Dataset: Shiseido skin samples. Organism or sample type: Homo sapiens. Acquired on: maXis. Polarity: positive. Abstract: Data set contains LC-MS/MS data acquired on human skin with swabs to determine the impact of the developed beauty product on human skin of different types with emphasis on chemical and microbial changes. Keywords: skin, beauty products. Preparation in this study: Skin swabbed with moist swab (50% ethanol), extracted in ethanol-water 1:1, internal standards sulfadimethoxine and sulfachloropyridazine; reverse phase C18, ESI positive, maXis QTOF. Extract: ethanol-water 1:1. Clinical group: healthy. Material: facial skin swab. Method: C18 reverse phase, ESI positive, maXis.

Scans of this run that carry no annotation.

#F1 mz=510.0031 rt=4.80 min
133.0851 13
206.1436 10
247.9320 15
302.9627 11
308.9183 10
399.3626 10
410.0901 11
442.4863 10
446.7415 12
451.4930 11
462.4689 17
467.7170 11
489.4764 14
497.1635 9
498.4975 70
498.9917 17
500.5325 12
507.3177 15
507.4987 100
507.8050 13
508.2581 11
508.4883 17

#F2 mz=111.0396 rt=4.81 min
74.9773 25
79.0177 39
88.0237 100
91.0276 51
97.0284 28
98.9874 26
107.1144 17

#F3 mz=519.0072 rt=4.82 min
104.0827 7
137.0964 7
229.9223 10
246.1083 7
249.0007 6
379.2398 8
392.2350 7
395.4843 14
454.8007 8
458.1538 6
481.3054 6
498.4943 39
498.9955 12
507.4975 100
507.9999 15
508.4967 11
510.9178 6
511.0185 8
512.7408 8
516.5103 6
517.2644 6
517.3140 12

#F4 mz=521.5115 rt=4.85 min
247.9350 20
256.8790 12
293.9816 14
305.1368 12
321.9379 13
330.9550 12
339.9864 12
403.2114 14
430.0733 15
433.9394 13
451.7839 14
473.3274 13
474.9661 14
480.4857 13
498.4986 84
498.9868 16
503.3286 12
507.5009 100
508.0027 23
516.5041 20
517.0346 14
519.3290 21

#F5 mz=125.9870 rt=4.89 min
84.9602 100
89.9604 29
97.0664 64
99.0037 40
102.9728 40
106.9917 40
107.9730 34
108.9581 32
117.0027 26
125.9876 35

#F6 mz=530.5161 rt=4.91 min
95.0082 13
227.9128 16
233.0689 17
271.9223 16
386.4752 19
391.1635 13
404.4988 17
408.1776 15
416.2271 16
452.7961 14
498.4813 73
499.5071 16
501.5604 14
507.4994 100
508.0143 16
508.4964 18
519.0079 24
527.2422 11
527.2854 15
528.2509 15
528.3264 92
528.8235 47

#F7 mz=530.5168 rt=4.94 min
192.1005 28
236.9049 31
237.1099 32
262.9168 37
271.9197 26
280.9259 32
321.9253 26
326.8271 28
335.1913 27
419.8302 29
424.4608 28
452.8017 31
477.3212 28
486.2369 26
494.7739 29
498.4808 43
507.5003 100
508.0100 45
520.0051 27
527.6518 57
527.8146 30
528.3172 39

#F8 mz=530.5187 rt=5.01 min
167.1043 18
204.0379 21
348.9895 26
408.2995 26
408.9775 20
412.2400 27
435.8426 31
456.3338 23
467.5287 33
469.5514 30
470.2489 30
485.3892 23
489.4920 20
489.9881 22
498.4866 100
498.7971 22
507.4907 39
507.9939 31
509.0029 19
509.9933 28
511.1571 18
519.0098 19

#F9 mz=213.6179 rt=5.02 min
95.0848 25
128.9763 27
136.9369 21
141.0198 33
154.0296 47
158.0004 55
165.9391 52
173.8339 7
183.1691 12
184.0354 19
185.9393 38
186.0244 35
187.0190 29
187.1197 40
195.0192 38
196.0277 21
200.9430 42
202.1134 45
203.0301 100
209.9575 44
211.1151 36
212.0027 9

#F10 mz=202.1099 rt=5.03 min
111.1167 61
123.1196 76
141.0958 55
151.1566 15
163.9607 97
175.9320 56
182.9799 29
184.9622 57
185.0229 100
193.1041 83
193.9427 81
202.1108 91

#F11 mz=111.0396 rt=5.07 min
79.0164 100
87.0029 64
88.0228 57
88.0471 10
91.0278 41
97.0287 15
100.0096 35
109.0374 84

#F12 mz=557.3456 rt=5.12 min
135.0852 78
149.1000 66
173.1062 92
177.1101 65
180.1075 75
207.1327 74
238.1459 85
267.1797 74
269.1451 64
327.1965 75
335.1346 71
373.1936 69
382.3260 71
391.2402 68
432.7365 87
442.2280 74
457.2211 73
501.3421 77
544.1052 80
548.9689 70
555.2800 68
555.8242 100

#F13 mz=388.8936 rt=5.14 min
252.8698 28
279.1572 26
298.8351 47
299.1284 33
310.8358 23
314.8465 44
330.3909 44
331.9768 38
342.6749 30
349.2038 28
352.8806 30
357.3104 33
366.2029 29
368.8730 31
368.9031 29
370.8852 100
371.8885 74
386.1750 47
386.8785 25
387.1866 47
387.2637 36
388.8920 91

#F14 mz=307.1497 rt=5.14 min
97.0937 18
139.1094 22
163.0057 21
199.0716 16
199.1200 21
222.8884 17
227.0591 36
228.0646 27
235.0862 24
242.9232 17
245.0673 17
261.1049 16
261.9121 20
263.0780 40
264.0854 23
268.9493 21
277.9161 16
281.0440 15
281.1028 18
285.0052 23
291.1230 18
305.1564 100

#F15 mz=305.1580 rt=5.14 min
181.0476 4
189.1134 20
203.1275 15
206.1081 19
232.2199 2
235.0824 8
240.1224 3
243.1018 12
245.0733 13
245.1055 7
259.0748 7
263.0791 34
275.1389 12
277.7358 3
303.1458 12
305.1614 100

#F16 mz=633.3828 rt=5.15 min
189.0421 14
207.1372 16
254.8774 13
281.0906 14
347.1538 15
377.1688 14
382.8543 17
447.2666 14
458.9445 14
489.2660 14
491.2966 14
506.3082 15
527.0310 13
532.7678 15
548.5872 16
557.2773 21
565.1351 19
616.9848 15
628.2921 23
630.8930 14
631.3326 18
633.3826 100

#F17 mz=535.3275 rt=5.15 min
127.0789 31
187.0323 29
257.2274 27
317.6715 46
336.2033 30
351.8807 28
375.2773 33
379.3415 26
404.8391 27
417.9740 28
445.3156 34
452.8039 32
467.8250 31
472.7827 27
479.8884 28
502.8012 28
515.3937 29
516.3644 26
518.3269 26
533.2523 51
533.3322 44
535.3278 100

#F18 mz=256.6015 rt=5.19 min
85.0296 23
107.0877 48
113.9972 16
119.0873 25
122.0452 26
135.0792 40
169.0523 18
170.9906 19
178.0571 23
191.0221 16
192.9883 25
203.0228 16
221.0353 17
225.0135 17
227.0790 63
230.0154 17
231.0978 19
236.0995 41
236.9477 17
245.0982 69
251.0752 17
254.0984 100

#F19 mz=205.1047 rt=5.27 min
95.0877 51
97.1042 48
152.9491 89
159.0103 45
163.1080 82
170.8154 27
172.9716 100
176.0431 24
176.1174 65
180.0561 82
183.0137 36
183.1728 22
185.1351 66
186.9374 56
188.9665 54
189.0787 75
194.0391 79
199.0682 65

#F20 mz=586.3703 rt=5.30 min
103.0809 8
131.1191 8
147.1018 9
184.0750 8
231.0571 8
245.1354 10
308.8411 8
363.7112 7
368.8655 9
396.8592 8
436.9562 7
466.2184 9
475.9655 8
522.2953 8
531.3536 10
550.7663 11
551.8117 7
566.7806 8
569.0233 9
583.2940 7
583.8516 14
586.3633 100

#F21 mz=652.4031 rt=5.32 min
133.0869 22
183.0843 21
197.1230 16
249.1839 23
274.8977 19
276.8928 18
319.1407 25
341.3640 26
351.4041 18
407.4435 24
411.7988 18
521.3118 19
537.2792 19
537.7603 18
539.3893 25
548.8132 24
630.3424 17
631.0146 16
648.2969 16
649.8832 20
650.3766 21
652.4029 100

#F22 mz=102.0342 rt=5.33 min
79.0178 41
79.8760 5
84.9596 100
88.0223 75
88.8678 4

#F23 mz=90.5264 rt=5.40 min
79.5878 5
88.0226 100
88.5231 35

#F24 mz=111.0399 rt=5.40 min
76.9320 5
79.0172 78
88.0229 100
97.0308 29
100.0332 38
108.0232 32
109.0409 24

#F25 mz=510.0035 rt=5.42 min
99.0447 65
161.1172 57
175.0810 64
208.0711 55
231.1655 59
241.0844 69
285.0297 67
377.4620 60
379.8513 76
389.1513 57
415.1411 65
419.6774 55
423.1158 65
451.4920 55
460.8116 67
493.3258 55
498.5009 67
500.2494 79
507.2826 58
507.4970 100
507.5491 67
508.0061 55

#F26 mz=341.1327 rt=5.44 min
81.0686 10
136.9240 36
151.1142 8
154.9350 14
156.9625 12
172.9427 28
190.9547 73
208.9645 26
215.0231 11
225.1537 12
254.1269 8
292.3507 9
301.1765 8
306.1110 10
314.2146 15
320.8772 11
323.1175 33
323.2250 10
324.1162 12
338.8940 12
339.2125 11
341.1301 100

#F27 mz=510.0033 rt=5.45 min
155.0690 16
159.1201 16
175.9876 19
203.0417 16
297.1932 19
299.0770 17
299.8988 20
321.9289 31
333.1568 17
339.9818 19
345.7048 16
346.8850 17
362.2316 16
380.8539 17
381.2537 16
414.1623 16
451.4959 18
456.8253 20
498.4942 40
498.9598 20
499.7817 16
507.4970 100

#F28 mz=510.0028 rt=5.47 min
125.0859 7
215.9709 8
221.1107 8
229.9312 7
236.8729 9
239.0972 7
247.9312 10
248.9208 10
259.1541 11
292.8940 7
322.9802 9
363.1392 8
370.9634 7
375.7796 7
451.4998 9
479.1223 8
493.2574 7
498.4868 30
507.3216 7
507.4982 100
507.7734 8
507.9997 13

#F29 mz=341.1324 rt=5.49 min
136.9235 7
154.9279 18
156.9326 11
190.9512 31
208.9660 9
213.9361 8
217.0906 7
228.9002 6
243.1215 10
265.0714 9
285.8901 7
291.1389 6
297.8982 8
300.2184 8
305.0974 15
311.9108 6
318.6794 9
323.1166 17
328.8996 8
339.0652 11
339.2640 15
341.1318 100

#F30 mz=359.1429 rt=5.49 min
136.9254 17
150.9722 12
155.0277 14
172.9420 15
190.9612 14
193.9505 12
195.1267 11
212.1142 8
217.8893 13
240.0428 8
261.1660 9
271.9215 14
278.1412 8
288.9943 8
290.8730 8
317.1165 11
322.8921 9
337.1898 9
340.9188 9
341.1282 100
342.1313 9
359.1408 92

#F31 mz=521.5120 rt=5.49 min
152.0811 15
249.9271 15
272.1481 16
324.2947 13
342.9166 14
355.7928 14
423.1284 17
441.7103 15
451.9511 17
465.8216 15
495.8038 13
498.4925 58
498.9936 28
507.4597 20
507.5004 100
508.0051 37
509.9949 18
511.0244 18
519.0112 13
519.0311 15
519.2706 18
519.3270 40

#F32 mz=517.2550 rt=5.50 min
205.2005 14
238.1779 14
292.9335 17
344.9925 11
353.3682 12
373.2054 18
374.7685 12
383.3506 12
398.1311 13
419.3948 16
433.7668 12
435.4980 14
440.8206 12
456.3404 15
475.1146 17
475.7471 13
480.3503 11
480.4965 12
498.4920 19
505.2168 12
507.4942 35
517.2513 100

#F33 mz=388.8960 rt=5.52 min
178.0911 44
205.1766 35
234.9373 35
238.8758 41
248.1291 35
255.2142 31
274.9099 32
299.8831 33
310.9198 30
315.8460 36
327.8815 28
333.2033 46
339.8889 38
350.8612 42
366.2124 32
368.8714 51
369.8512 30
370.8828 100
373.8681 48
379.3658 28
386.8947 47
387.2368 31

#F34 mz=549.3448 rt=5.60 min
99.9859 33
189.0397 25
212.2057 23
243.1196 23
249.1939 26
315.1124 31
335.1852 26
338.8886 31
368.8953 29
383.2484 24
399.3556 23
404.4909 33
419.8306 28
434.2327 30
438.9048 35
520.2502 29
524.2966 24
526.9820 30
538.9977 28
547.3181 55
547.3685 35
549.3405 100

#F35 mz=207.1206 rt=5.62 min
110.0970 9
124.0465 37
130.9986 41
134.9430 37
136.9427 43
165.0810 38
169.0262 50
170.9734 27
176.1107 14
188.9714 100
189.1620 43
189.9769 32
195.0702 45
204.0755 32

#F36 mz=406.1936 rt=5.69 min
206.9303 16
238.0823 15
241.9340 11
242.9732 16
243.2035 16
267.1736 13
293.9875 20
306.1473 15
313.1563 12
319.9251 12
325.1478 12
329.8284 19
350.8760 12
358.8914 18
365.7734 13
368.8679 18
376.8902 15
387.2355 14
388.1838 30
388.8902 13
389.1882 12
406.1891 100

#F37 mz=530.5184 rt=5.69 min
170.1190 30
188.9836 27
251.0850 25
291.0868 25
301.8672 40
303.0053 24
303.2135 29
332.2385 26
345.1730 29
348.9867 27
378.0827 32
386.2399 33
397.9929 24
442.8061 32
474.4762 27
486.1578 24
498.4970 32
498.9912 29
499.4516 31
507.4958 100
527.3167 26
527.8184 28

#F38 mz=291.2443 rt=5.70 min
87.0499 13
109.1012 15
113.0929 13
123.0788 13
123.1163 13
138.0935 15
138.9685 11
141.1036 22
149.1301 17
169.1103 10
175.1469 14
195.1182 12
206.8887 10
231.2148 26
251.8910 10
259.1249 16
260.8988 16
268.9059 18
272.9574 10
275.2064 11
289.1422 20
291.2443 100

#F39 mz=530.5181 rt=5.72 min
111.0986 25
185.0719 25
255.2300 31
274.8911 34
280.9238 36
282.8575 38
312.8306 25
353.1579 24
368.8627 26
404.1397 30
418.8279 30
433.9462 51
498.4811 59
501.1100 40
507.4998 100
507.5450 29
507.9951 67
519.0443 25
519.5110 28
525.9620 26
527.3401 24
527.9957 26

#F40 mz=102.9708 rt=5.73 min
79.0189 17
84.9598 100
88.5252 16
102.9698 10

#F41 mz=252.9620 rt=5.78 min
101.0596 15
109.1107 15
141.1250 13
185.9023 17
198.9252 11
200.9427 10
201.0556 10
204.7941 21
206.0719 14
213.1283 20
216.9341 16
217.1911 31
218.2027 11
222.9247 15
232.9329 12
234.9507 85
235.1186 13
235.2081 7
235.9472 18
236.9494 10
250.9434 10
252.9606 100

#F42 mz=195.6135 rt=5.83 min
109.0958 32
130.9980 32
131.0575 5
135.0393 33
137.0766 7
140.9591 20
142.0381 14
154.9589 40
158.9733 29
166.1335 37
167.0226 13
172.0261 47
172.9754 5
174.9781 25
176.9861 100
177.9795 30
178.9536 36
178.9848 33
184.1055 46
185.0983 41

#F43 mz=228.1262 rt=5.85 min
95.0827 5
96.1064 5
137.1325 4
139.9994 8
141.1354 5
141.1629 5
149.0966 4
158.0113 13
167.9959 21
176.0236 8
186.0082 14
186.9910 5
204.0185 70
208.1096 14
209.9252 5
210.9472 5
211.2052 27
212.2139 7
216.7648 5
217.1194 16
222.0280 100
226.0236 11

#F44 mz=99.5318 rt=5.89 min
88.0211 100
97.0314 27

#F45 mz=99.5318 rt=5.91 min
80.9909 78
87.0031 100
88.0215 53
90.9665 28
97.0297 63

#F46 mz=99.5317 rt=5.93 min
79.0174 100
86.9967 12
88.0234 96
89.8790 12
91.9402 3
97.0286 87
97.1098 7

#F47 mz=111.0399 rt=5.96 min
79.0177 27
82.0225 25
88.0244 100
91.8621 5
97.0292 63
99.0130 34
100.0318 31
106.0378 14
109.0297 4

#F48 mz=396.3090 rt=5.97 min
95.0889 17
173.1278 23
178.9181 23
187.1291 22
213.1084 22
230.0799 18
235.9044 15
248.1307 19
275.8826 19
283.8979 17
292.9070 18
293.1837 17
296.2953 32
302.8930 31
310.9310 37
315.6859 26
329.1931 24
332.8458 21
341.8095 21
347.2056 19
379.3108 16
396.3108 100

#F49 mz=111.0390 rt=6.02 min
78.0018 100
78.1036 11
99.0143 75
102.0362 66

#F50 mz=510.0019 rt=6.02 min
85.0632 16
136.1291 24
198.1494 18
243.1633 23
320.9069 18
339.8502 27
345.9769 18
376.8784 16
395.4868 29
399.8673 24
408.1732 17
431.1750 17
450.0707 18
451.4784 17
462.3199 24
471.3257 16
493.1806 17
495.1201 18
498.4908 71
498.9919 19
507.4958 100
507.9919 60

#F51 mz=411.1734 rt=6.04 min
83.0495 5
85.0656 4
155.1073 4
198.9975 4
225.1534 9
241.1476 5
242.1525 9
243.1654 11
256.8635 4
259.1565 5
261.1752 6
287.1884 11
313.2044 6
331.2127 27
332.2160 4
349.2295 11
368.7161 5
373.2167 5
390.2384 4
392.1947 4
393.1701 13
411.1742 100

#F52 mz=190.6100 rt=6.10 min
84.9588 45
107.0854 23
108.9071 22
111.0826 22
116.0508 36
131.0033 31
139.0671 33
141.1248 27
149.0128 32
149.0316 19
149.9345 13
150.0122 25
162.0069 23
167.0252 20
170.0934 23
179.1015 58
179.2074 30
188.1043 100

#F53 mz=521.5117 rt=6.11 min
99.9820 14
127.1221 14
166.1327 14
227.9577 13
246.9173 15
292.0954 16
341.2752 15
386.4726 16
395.4884 14
423.2772 39
433.9569 16
437.3847 14
451.9821 20
452.7863 17
498.4996 46
499.0034 30
507.5039 100
507.9955 15
508.4971 28
510.5052 20
516.5109 21
519.3246 39

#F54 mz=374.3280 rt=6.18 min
125.0898 11
130.0489 17
157.0484 10
221.1181 10
227.2342 9
228.9973 8
240.2332 100
241.2332 28
253.1488 11
258.2418 8
267.0705 11
281.2320 11
324.6584 12
330.8863 8
337.2105 12
338.2005 8
343.6975 9
346.1785 9
353.0474 9
357.8652 11
372.1810 9
374.3333 30

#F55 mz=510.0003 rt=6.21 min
133.0889 19
189.0291 17
190.9390 16
229.9241 17
247.9311 18
317.2076 16
394.0284 18
397.2358 17
413.8281 24
423.5103 23
433.0986 22
433.9355 19
454.7853 17
455.4340 16
458.2328 17
481.4847 21
489.7276 20
498.9893 31
506.7114 20
507.3098 22
507.4923 100
507.5875 23

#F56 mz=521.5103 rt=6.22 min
223.0669 18
237.2238 12
253.2192 12
258.1209 12
293.1383 13
300.1294 13
319.9370 25
377.2407 15
493.9837 17
498.4947 69
498.9889 32
500.3790 21
501.8097 13
504.8323 12
507.5048 100
508.0021 16
508.5072 19
510.5037 17
510.5264 17
516.5001 13
519.3190 25
519.8251 23

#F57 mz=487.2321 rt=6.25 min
133.0834 8
144.0744 10
148.1128 9
184.9520 9
227.1410 8
234.8896 9
277.0896 6
325.8413 10
326.1544 7
376.8272 8
386.8946 7
422.2310 10
425.1211 8
427.3190 10
429.4849 8
439.9623 9
448.3204 7
464.1572 8
483.8210 7
485.2131 6
485.3044 21
487.2377 100

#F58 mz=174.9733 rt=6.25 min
126.9502 14
145.9483 13
145.9621 17
156.9641 33
174.9730 100

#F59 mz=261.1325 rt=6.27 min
206.8999 8
219.1875 11
223.9302 13
230.9318 14
238.0365 12
244.9492 7
246.9426 11
256.1789 7
261.1299 100

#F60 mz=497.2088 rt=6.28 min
144.9889 11
174.9404 20
239.0877 10
262.8413 9
275.1180 29
290.9716 12
293.1272 32
321.1215 11
341.0892 8
364.8239 8
365.6812 11
384.8382 8
403.0957 19
404.7837 9
407.1401 8
432.8030 8
433.4856 10
441.7160 9
475.8482 10
479.2015 10
481.2323 10
497.2133 100
